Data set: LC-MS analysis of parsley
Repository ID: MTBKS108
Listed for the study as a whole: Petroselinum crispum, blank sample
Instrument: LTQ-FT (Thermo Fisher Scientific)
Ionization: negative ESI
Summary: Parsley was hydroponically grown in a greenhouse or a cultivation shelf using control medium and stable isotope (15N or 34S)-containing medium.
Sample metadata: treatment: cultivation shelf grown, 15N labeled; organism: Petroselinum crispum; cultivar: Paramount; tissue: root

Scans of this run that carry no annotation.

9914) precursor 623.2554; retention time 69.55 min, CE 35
199.231:23 261.040:9 293.271:7 363.171:9 371.163:16 372.135:10 381.220:100 397.270:7 493.462:13 503.082:9 578.560:10 579.484:68 590.508:12 604.663:12

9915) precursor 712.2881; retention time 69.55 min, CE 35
290.027:15 308.097:100 328.128:16 361.992:36 374.430:13 380.182:22 390.239:9 408.368:9 452.117:40 470.183:81 518.381:9 550.366:9 622.293:11 694.274:23

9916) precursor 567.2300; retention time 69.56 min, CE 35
275.071:73 307.089:50 309.288:100 325.097:44 361.288:43 419.467:91 444.847:52 452.550:68 463.300:45 471.346:51 481.070:47 523.364:67 549.548:85 557.977:93

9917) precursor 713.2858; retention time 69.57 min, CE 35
257.018:27 292.273:22 309.091:84 310.051:66 311.025:25 363.262:24 381.180:37 454.223:21 455.144:25 471.320:92 472.293:100 473.340:56 553.332:24 624.301:27

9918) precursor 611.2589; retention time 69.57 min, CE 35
347.368:18 391.232:15 433.510:22 475.402:50 489.321:65 493.245:22 507.282:59 519.267:84 535.464:39 549.392:14 567.352:43 578.773:25 579.401:100 593.458:19

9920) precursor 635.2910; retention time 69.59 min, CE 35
181.004:3 213.140:6 256.055:1 257.162:14 274.307:13 275.203:100 299.183:2 309.055:2 359.375:14 360.311:2 463.239:2 483.528:2 505.278:4 617.120:7

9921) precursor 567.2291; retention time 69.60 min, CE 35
279.829:17 282.785:22 307.287:16 309.153:100 325.104:14 361.305:31 405.258:21 469.174:16 486.555:13 507.273:36 513.599:16 523.261:22 531.079:36 549.559:75

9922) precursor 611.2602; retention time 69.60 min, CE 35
349.319:10 387.316:11 391.147:22 473.193:13 475.120:21 489.441:36 493.187:27 507.332:68 519.234:57 535.466:36 551.376:12 567.194:43 579.229:100 593.463:25

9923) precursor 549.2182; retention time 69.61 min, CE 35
169.097:36 247.188:27 289.134:46 307.077:62 354.404:30 375.329:33 421.489:25 503.511:100 505.580:31 511.293:56 512.953:29 527.501:38 530.177:24 531.266:96

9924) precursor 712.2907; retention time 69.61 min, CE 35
256.083:19 270.183:12 274.231:9 298.241:8 308.248:58 362.159:24 381.358:9 418.248:15 452.252:49 470.239:100 550.232:13 616.701:11 622.241:10 640.610:9

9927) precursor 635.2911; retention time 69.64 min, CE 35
180.965:4 213.085:3 257.060:20 258.072:6 274.124:4 275.082:100 276.111:22 309.129:3 359.281:12 360.341:8 506.273:2 524.346:1 540.362:1

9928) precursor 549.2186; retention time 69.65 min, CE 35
186.947:29 289.084:64 403.435:54 413.375:45 429.656:36 445.478:24 449.192:45 487.411:62 503.437:30 513.628:27 518.686:43 521.272:100 529.129:26 531.284:93

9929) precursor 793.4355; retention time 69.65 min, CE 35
453.498:8 455.505:14 483.209:1 497.361:2 523.491:39 537.587:5 551.566:5 569.508:17 587.496:10 595.488:3 613.500:100 631.537:2 731.648:20 749.564:3

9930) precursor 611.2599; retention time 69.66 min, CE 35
265.258:7 347.374:8 447.326:7 457.329:10 475.371:24 489.389:33 493.324:25 507.202:43 517.152:10 519.114:43 535.383:32 567.356:24 579.366:100 593.192:17

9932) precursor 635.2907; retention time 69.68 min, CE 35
181.083:3 211.973:1 213.104:6 256.188:3 257.135:23 274.086:12 275.082:100 309.123:3 359.240:21 505.231:3 617.295:1

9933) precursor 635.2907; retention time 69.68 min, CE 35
180.995:3 213.169:6 257.024:24 258.114:2 275.043:100 276.118:9 309.192:2 359.289:13 360.382:4 505.318:4 617.138:1

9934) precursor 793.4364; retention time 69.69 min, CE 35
439.538:1 453.511:10 455.541:17 483.369:1 523.470:45 537.477:5 551.591:4 569.624:16 587.657:9 595.097:3 613.487:100 631.601:1 731.570:23 749.533:2

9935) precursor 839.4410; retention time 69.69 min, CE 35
289.985:22 381.107:33 580.944:29 657.366:46 741.573:36 743.893:37 761.333:31 781.555:25 793.586:48 794.594:42 795.595:63 798.543:28 821.326:29 822.147:100

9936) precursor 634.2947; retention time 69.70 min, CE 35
212.136:5 256.075:28 257.127:3 273.101:3 274.128:100 275.215:11 276.165:4 308.216:2 357.206:2 358.222:2 359.363:20 504.220:1 601.554:1 616.310:3

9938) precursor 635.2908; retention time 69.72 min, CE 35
180.961:3 213.088:5 257.060:24 258.163:2 275.059:100 276.187:9 309.175:2 359.272:13 360.319:3 505.244:3 617.412:1

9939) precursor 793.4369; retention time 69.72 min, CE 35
453.519:7 455.444:18 483.481:2 523.464:46 537.523:8 551.578:7 569.548:15 587.576:8 595.351:2 613.480:100 631.462:2 731.579:26 749.565:2

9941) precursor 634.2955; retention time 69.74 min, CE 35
180.082:2 212.089:6 255.143:3 256.092:28 257.159:2 274.139:100 275.101:11 275.954:2 308.176:3 357.274:6 358.379:2 359.395:16 463.000:2 616.207:2

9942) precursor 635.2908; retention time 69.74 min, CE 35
181.082:3 213.112:5 257.069:24 258.078:8 259.135:3 274.259:5 275.095:100 276.115:41 277.113:14 359.314:6 360.301:10 361.274:7 365.161:2 506.154:3

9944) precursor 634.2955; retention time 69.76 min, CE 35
180.029:2 198.138:2 211.055:1 212.141:5 255.299:6 256.169:20 257.063:5 273.046:4 274.173:100 275.194:16 275.961:4 357.385:3 504.315:1 616.209:3

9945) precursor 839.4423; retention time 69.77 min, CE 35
380.964:32 412.200:25 500.476:30 531.199:34 565.409:24 691.339:28 718.705:24 777.464:23 795.480:100 803.596:31 820.582:29 821.345:65 824.777:34 830.078:38

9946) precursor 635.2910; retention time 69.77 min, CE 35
181.134:3 182.006:1 213.165:4 257.061:24 258.091:9 259.174:2 275.101:100 276.172:39 277.222:8 310.165:2 359.364:5 360.309:13 361.378:7 507.305:1

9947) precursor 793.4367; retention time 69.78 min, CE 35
453.497:11 455.449:15 456.508:8 523.456:48 524.488:30 537.561:6 551.530:6 569.473:19 570.441:13 587.442:9 613.477:100 614.476:63 731.522:25 732.604:20

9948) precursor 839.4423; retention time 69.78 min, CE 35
256.952:66 458.042:34 552.146:26 598.280:100 658.300:52 674.935:29 703.141:79 710.214:75 733.367:27 748.631:57 760.716:26 793.822:36 806.391:42 808.598:70

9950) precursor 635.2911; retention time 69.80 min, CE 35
181.007:4 182.167:2 213.082:5 214.081:2 257.098:24 258.188:6 259.216:2 275.067:100 276.078:37 277.220:14 311.094:2 359.272:4 360.200:9 361.374:11

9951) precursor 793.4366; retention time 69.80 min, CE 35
453.515:10 455.487:17 456.552:5 523.513:50 524.555:16 537.514:5 551.503:6 569.485:12 570.651:6 587.530:8 613.528:100 614.505:40 731.531:22 732.713:10

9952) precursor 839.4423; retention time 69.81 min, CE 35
526.436:44 538.322:65 550.307:21 598.455:20 633.514:53 691.426:29 703.363:32 744.431:39 762.853:43 781.853:35 793.694:23 794.508:68 811.702:100 822.064:75

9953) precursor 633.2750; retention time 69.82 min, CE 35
181.074:18 273.315:66 274.157:8 275.180:79 496.342:9 504.222:17 557.596:27 615.271:100 616.447:24 617.901:75

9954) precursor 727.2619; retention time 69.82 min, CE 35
233.060:10 363.254:15 389.202:19 406.164:13 407.230:66 433.006:16 451.257:37 467.224:17 484.120:14 485.187:100 649.349:24 683.238:32 693.379:41 709.025:18

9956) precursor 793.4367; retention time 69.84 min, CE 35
453.473:8 455.544:18 523.512:54 524.512:21 537.459:7 551.498:6 569.524:15 570.649:6 587.525:7 595.339:4 613.532:100 614.515:43 731.592:25 732.643:12

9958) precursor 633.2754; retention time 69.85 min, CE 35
273.158:9 275.084:100 382.210:28 399.234:20 571.922:20 584.796:60 597.273:36 615.183:6 616.077:65

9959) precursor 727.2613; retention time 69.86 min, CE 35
355.198:14 363.288:11 373.063:14 389.165:24 406.264:10 407.249:51 433.183:21 451.094:48 467.278:15 484.253:19 485.247:100 683.254:27 693.377:45 709.347:19

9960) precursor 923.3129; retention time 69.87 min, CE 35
501.238:3 519.413:1 551.262:4 725.289:4 727.296:100 781.211:6 875.275:7 887.206:2 905.251:12

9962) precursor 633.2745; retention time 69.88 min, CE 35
275.071:17 398.869:14 445.203:9 563.553:15 603.504:100

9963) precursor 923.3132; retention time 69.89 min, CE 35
551.326:4 681.403:2 709.122:3 725.455:2 727.279:100 741.466:1 781.196:6 875.284:9 877.446:1 887.201:1 904.683:2 905.353:8

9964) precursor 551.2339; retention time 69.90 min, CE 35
238.132:6 257.179:60 275.100:6 291.106:61 309.046:100 313.185:33 445.126:7 455.340:30 461.483:8 473.306:16 479.225:6 481.711:6 517.423:16 533.365:31

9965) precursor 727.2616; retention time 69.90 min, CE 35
233.032:20 363.266:23 373.240:15 389.243:43 407.328:91 433.157:31 451.159:53 467.204:16 485.242:100 683.231:38 688.702:15 692.257:12 693.393:47 709.255:15

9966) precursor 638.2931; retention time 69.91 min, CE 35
213.199:7 215.169:3 257.144:27 258.105:10 259.020:7 275.093:100 276.171:57 277.198:39 278.218:6 360.348:8 361.413:16 362.258:17 536.470:2 560.769:7

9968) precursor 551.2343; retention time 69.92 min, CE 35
212.889:7 257.133:66 275.009:10 291.162:58 309.179:100 313.261:6 317.217:7 343.176:9 421.266:8 455.343:12 473.413:9 507.361:21 517.423:12 533.494:12

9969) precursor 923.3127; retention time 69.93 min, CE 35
353.321:2 501.354:2 533.123:3 551.275:4 709.277:1 725.353:3 727.292:100 741.106:2 781.210:8 875.355:9 905.245:11

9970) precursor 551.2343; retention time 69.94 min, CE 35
221.891:14 257.158:43 258.067:11 291.029:39 292.038:31 309.180:100 310.235:48 482.401:11 507.712:11 508.608:21 518.316:23 519.350:14 533.704:13 534.340:13

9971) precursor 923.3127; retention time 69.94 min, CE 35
533.322:3 551.284:3 552.403:3 709.229:4 725.344:4 726.761:14 727.473:100 728.391:70 781.240:5 782.279:4 875.235:4 876.240:7 905.234:8 906.290:8

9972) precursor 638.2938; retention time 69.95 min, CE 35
181.167:4 214.260:3 257.078:25 258.120:9 275.131:100 276.226:52 277.219:20 278.176:5 311.078:3 361.343:13 362.412:6 414.291:3 542.449:7 592.152:4

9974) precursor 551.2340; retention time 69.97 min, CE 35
181.073:5 213.114:6 257.068:47 275.079:9 291.132:60 309.193:100 343.230:7 421.206:5 455.336:10 473.387:11 499.390:8 507.317:17 517.316:15 533.335:6

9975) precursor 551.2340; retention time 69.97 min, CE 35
257.106:50 258.110:25 275.139:22 291.069:67 292.218:31 309.209:100 310.192:60 456.341:35 474.313:25 507.299:30 508.350:28 517.146:24 518.263:24 534.404:24

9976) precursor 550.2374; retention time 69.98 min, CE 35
256.059:32 358.378:49 408.095:16 439.528:100 486.103:22 514.541:18 531.616:43 532.554:90 535.178:29

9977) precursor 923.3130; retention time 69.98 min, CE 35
533.350:3 551.325:4 552.088:1 709.296:2 725.344:2 727.290:100 728.361:52 781.264:4 782.269:2 875.253:5 876.324:4 905.270:11 906.190:7

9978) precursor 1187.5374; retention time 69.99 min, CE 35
795.626:100 911.277:43 1021.463:81 1055.434:63 1083.016:49 1159.546:75

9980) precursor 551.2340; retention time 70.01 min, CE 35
257.113:52 258.137:26 291.075:55 292.260:20 309.123:100 310.170:46 343.144:11 385.174:11 456.352:15 500.383:17 507.418:10 508.425:27 518.415:31 534.341:14

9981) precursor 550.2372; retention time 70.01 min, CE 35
290.243:85 308.324:100 323.109:71 403.924:76

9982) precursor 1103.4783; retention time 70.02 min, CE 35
349.145:13 364.150:12 535.440:32 731.285:11 773.081:26 861.420:11 889.069:12 907.531:100 909.185:20 927.402:44 961.405:16 1055.189:28 1073.218:16 1085.370:75

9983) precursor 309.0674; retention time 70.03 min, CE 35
128.987:8 145.005:10 160.952:11 179.008:10 181.010:9 213.075:5 233.067:2 245.109:2 256.108:4 257.074:93 274.110:5 275.074:100 290.233:6 291.118:66

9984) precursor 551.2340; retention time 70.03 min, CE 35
257.052:64 258.171:24 291.016:32 292.150:22 293.049:76 309.106:71 310.110:51 311.181:100 508.368:25 509.327:51 517.382:32 518.372:24 534.235:33 535.365:47

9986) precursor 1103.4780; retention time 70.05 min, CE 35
473.281:17 509.369:42 535.262:26 629.411:12 793.801:9 877.426:29 893.275:16 903.137:8 961.377:27 965.325:19 967.152:26 1043.314:24 1054.947:18 1085.274:100

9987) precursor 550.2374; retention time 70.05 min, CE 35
306.921:50 317.081:75 399.377:100

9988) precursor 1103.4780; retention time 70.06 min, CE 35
447.264:16 557.380:19 695.314:25 785.310:20 818.217:16 845.463:25 890.704:65 907.372:44 908.157:22 986.629:15 1041.507:20 1049.197:21 1056.349:72 1086.463:100

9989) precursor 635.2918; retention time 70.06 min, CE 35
181.138:2 213.208:5 257.004:30 274.247:15 275.119:100 309.169:2 313.136:6 347.155:20 358.338:1 359.331:20 392.973:2 505.173:3 589.371:5 617.073:2

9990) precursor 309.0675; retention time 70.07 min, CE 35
128.972:10 145.095:11 160.986:12 169.118:1 172.990:2 179.052:10 181.126:9 213.164:5 232.935:2 245.288:2 257.079:99 274.338:9 275.185:100 291.081:62

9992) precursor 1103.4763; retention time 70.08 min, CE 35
767.770:100 801.544:46 921.326:66 927.536:33 961.712:22 1055.635:75

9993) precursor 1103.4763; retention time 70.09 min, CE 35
448.370:25 575.212:26 583.680:26 714.207:34 782.375:27 799.389:24 818.466:33 844.546:54 861.452:29 892.248:23 907.908:22 1055.406:36 1074.247:26 1086.276:100

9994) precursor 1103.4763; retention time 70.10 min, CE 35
465.257:12 549.230:11 625.338:10 694.103:14 726.336:29 794.099:10 810.485:15 844.327:20 873.012:20 891.200:21 911.516:26 1071.742:10 1086.158:100 1087.551:38

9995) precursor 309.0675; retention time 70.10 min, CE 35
128.996:9 145.038:8 147.080:2 160.979:10 173.044:2 179.077:7 180.983:7 213.063:5 215.102:2 245.048:2 257.046:100 275.081:98 290.246:4 291.136:68

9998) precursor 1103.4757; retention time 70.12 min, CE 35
371.075:10 412.334:33 550.341:18 552.206:16 569.688:22 713.215:16 793.717:14 861.169:40 906.272:14 933.885:44 1020.850:13 1056.135:21 1060.247:25 1086.348:100

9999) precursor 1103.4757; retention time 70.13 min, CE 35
520.297:28 562.964:28 587.261:15 722.037:40 770.503:15 775.389:14 847.703:25 862.337:22 863.535:100 909.542:46 1025.822:19 1057.348:51 1086.032:32 1087.407:48

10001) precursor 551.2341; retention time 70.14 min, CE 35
257.166:67 259.112:18 291.072:27 292.161:22 293.062:63 309.308:31 310.259:62 311.107:100 457.254:27 501.274:16 509.414:47 517.323:23 519.438:19 535.150:25

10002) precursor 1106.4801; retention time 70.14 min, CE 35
626.463:86 758.183:100 942.634:95 1086.168:78

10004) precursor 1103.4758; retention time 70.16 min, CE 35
432.418:25 499.362:28 576.111:46 680.933:32 710.156:21 793.370:35 843.398:31 844.487:25 862.337:59 906.742:38 911.158:21 967.699:34 1061.672:81 1086.144:100

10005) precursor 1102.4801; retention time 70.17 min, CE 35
1041.168:100

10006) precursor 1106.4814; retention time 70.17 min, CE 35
914.900:100 1086.893:43

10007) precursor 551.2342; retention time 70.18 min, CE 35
257.054:64 258.127:29 259.004:12 291.123:20 292.064:42 293.115:56 309.073:46 310.269:39 311.120:100 457.464:17 508.790:13 509.491:26 517.320:16 519.308:11

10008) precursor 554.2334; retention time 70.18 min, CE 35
257.100:47 258.144:35 259.237:18 293.188:41 294.087:24 309.130:31 311.118:100 312.192:48 458.073:18 474.265:26 500.398:20 520.309:24 535.665:21 536.386:38

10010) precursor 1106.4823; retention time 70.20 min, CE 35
336.153:97 367.394:21 706.426:94 758.629:44 796.348:54 954.278:54 967.674:12 1044.861:35 1062.493:24 1086.278:96 1087.172:20 1088.299:100

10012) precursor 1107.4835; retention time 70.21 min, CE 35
644.109:82 797.456:92 1087.132:100

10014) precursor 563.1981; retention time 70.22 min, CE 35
269.011:8 357.310:4 391.302:15 431.272:5 441.418:6 443.203:5 467.319:8 475.426:5 485.353:31 501.290:25 511.159:4 519.335:59 529.313:8 545.232:100

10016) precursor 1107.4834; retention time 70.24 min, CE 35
714.372:100 977.503:44 1088.153:80

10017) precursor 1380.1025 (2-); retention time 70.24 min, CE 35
1243.323:100

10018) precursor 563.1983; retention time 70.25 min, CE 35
269.104:6 373.212:5 391.350:14 409.237:4 441.409:10 467.377:7 475.437:4 485.224:34 501.212:23 511.274:4 518.650:5 519.349:48 529.229:8 545.181:100

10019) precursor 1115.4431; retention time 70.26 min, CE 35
463.113:51 634.354:47 639.496:100 641.700:27 679.266:53 1055.291:31 1097.096:66

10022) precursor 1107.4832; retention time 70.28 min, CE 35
911.624:37 1063.367:83 1071.314:67 1086.792:100

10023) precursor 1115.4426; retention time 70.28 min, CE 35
662.477:49 877.245:22 933.408:29 937.444:100 969.438:9 1061.440:14 1071.736:85 1087.965:54

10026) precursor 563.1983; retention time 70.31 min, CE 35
269.047:12 373.293:5 391.328:11 397.350:5 441.361:10 443.293:5 467.381:8 475.353:4 485.241:36 501.364:25 511.345:6 519.293:55 529.335:8 545.264:100

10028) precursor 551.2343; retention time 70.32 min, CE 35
181.075:5 213.114:5 257.138:43 275.198:5 291.045:51 309.083:100 343.219:8 385.230:4 455.244:11 473.296:9 499.280:7 507.276:10 517.302:14 533.274:9

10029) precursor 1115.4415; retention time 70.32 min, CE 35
381.140:26 571.615:17 644.565:12 782.541:13 856.343:13 873.202:60 877.110:24 945.667:12 951.244:21 991.597:100 1005.347:18 1011.380:36 1097.056:31

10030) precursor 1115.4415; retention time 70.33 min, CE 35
523.150:32 674.206:44 713.271:18 803.771:16 1051.010:100 1055.306:23 1098.706:19

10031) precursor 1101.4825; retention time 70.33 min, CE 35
751.418:74 969.568:33 1070.889:100

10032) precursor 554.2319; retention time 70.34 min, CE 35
257.180:82 258.135:19 292.104:35 293.156:83 294.222:37 309.218:24 310.154:37 311.158:100 312.137:54 474.278:21 510.401:43 518.248:45 535.274:29 536.299:34

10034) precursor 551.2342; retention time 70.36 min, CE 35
180.988:6 257.031:43 275.148:6 291.116:54 309.070:100 343.250:12 351.287:5 421.299:5 455.314:7 473.396:10 499.432:6 507.353:14 517.301:12 533.345:6
